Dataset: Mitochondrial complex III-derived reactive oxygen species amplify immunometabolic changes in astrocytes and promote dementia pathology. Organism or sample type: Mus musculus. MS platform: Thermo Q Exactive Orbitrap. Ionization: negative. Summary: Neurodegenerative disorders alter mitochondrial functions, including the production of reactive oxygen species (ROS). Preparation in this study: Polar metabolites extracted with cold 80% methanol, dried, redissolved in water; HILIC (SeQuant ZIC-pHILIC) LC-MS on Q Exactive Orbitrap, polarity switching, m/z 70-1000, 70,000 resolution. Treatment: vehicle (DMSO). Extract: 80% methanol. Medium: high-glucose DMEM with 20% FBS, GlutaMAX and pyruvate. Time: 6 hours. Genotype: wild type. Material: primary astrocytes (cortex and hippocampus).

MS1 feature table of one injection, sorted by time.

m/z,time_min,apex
165.042,1.05,7.3e4
208.073,1.05,7.2e4
210.088,1.05,7.2e4
253.084,1.05,7.2e4
285.110,1.05,7.1e4
158.036,1.05,7.1e4
215.068,1.05,7.0e4
183.077,1.05,7.0e4
259.095,1.05,7.0e4
176.046,1.05,6.8e4
172.052,1.05,6.6e4
231.089,1.05,6.6e4
153.078,1.05,6.4e4
242.080,1.05,6.3e4
185.046,1.05,6.3e4
89.014,1.05,6.2e4
167.057,1.05,6.2e4
196.073,1.05,6.2e4
229.120,1.05,6.1e4
230.068,1.05,6.1e4
182.057,1.05,6.0e4
309.121,1.05,5.7e4
204.078,1.05,5.0e4
195.067,1.05,4.9e4
111.031,1.05,3.7e4
74.025,1.07,1.6e5
84.009,1.07,6.7e4
102.010,1.07,4.3e4
194.057,1.07,4.1e4
330.919,1.10,4.2e4
132.030,1.10,3.4e4
115.007,1.19,5.1e4
116.934,1.19,3.3e4
316.890,1.19,3.3e4
246.057,1.19,3.3e4
114.936,1.25,6.4e4
184.938,1.28,4.4e4
119.947,1.32,2.7e5
121.944,1.34,9.8e4
92.928,1.41,1.3e5
116.972,1.50,2.0e5
204.970,1.53,6.7e4
74.962,1.53,3.5e4
182.988,1.55,6.6e4
118.969,1.57,7.0e4
222.937,1.57,5.9e4
156.965,1.57,4.4e4
246.981,1.57,3.9e4
180.926,1.57,3.8e4
143.991,1.57,3.6e4
117.004,1.59,4.9e4
146.966,1.62,2.2e5
138.987,1.62,3.8e4
132.057,1.70,3.7e5
107.036,1.70,2.1e5
121.052,1.70,2.1e5
148.052,1.70,1.8e5
163.062,1.70,1.8e5
150.067,1.70,1.7e5
147.068,1.70,1.3e5
175.062,1.70,1.3e5
817.502,1.70,1.1e5
162.067,1.70,1.0e5
134.072,1.70,9.9e4
843.516,1.70,9.6e4
841.503,1.70,6.9e4
819.518,1.70,6.7e4
160.062,1.70,6.5e4
867.518,1.70,5.4e4
164.083,1.70,4.9e4
869.532,1.70,4.8e4
821.531,1.70,4.6e4
865.504,1.70,3.4e4
305.179,1.72,1.3e5
845.532,1.72,7.2e4
589.414,1.72,6.8e4
915.598,1.72,6.7e4
795.517,1.72,4.9e4
132.868,1.72,3.8e4
489.277,1.74,1.2e5
695.312,1.74,1.1e5
868.569,1.74,1.0e5
701.535,1.74,5.3e4
788.519,1.76,2.1e5
772.528,1.76,1.7e5
655.421,1.76,1.6e5
842.551,1.76,1.4e5
916.605,1.76,6.6e4
90.957,1.76,4.6e4
864.575,1.78,4.3e5
165.041,1.78,3.6e5
762.504,1.78,2.7e5
892.607,1.78,1.6e5
746.513,1.78,1.6e5
890.591,1.78,1.3e5
894.622,1.78,1.2e5
433.140,1.78,1.2e5
774.543,1.78,1.2e5
751.547,1.78,8.7e4
703.552,1.78,8.3e4
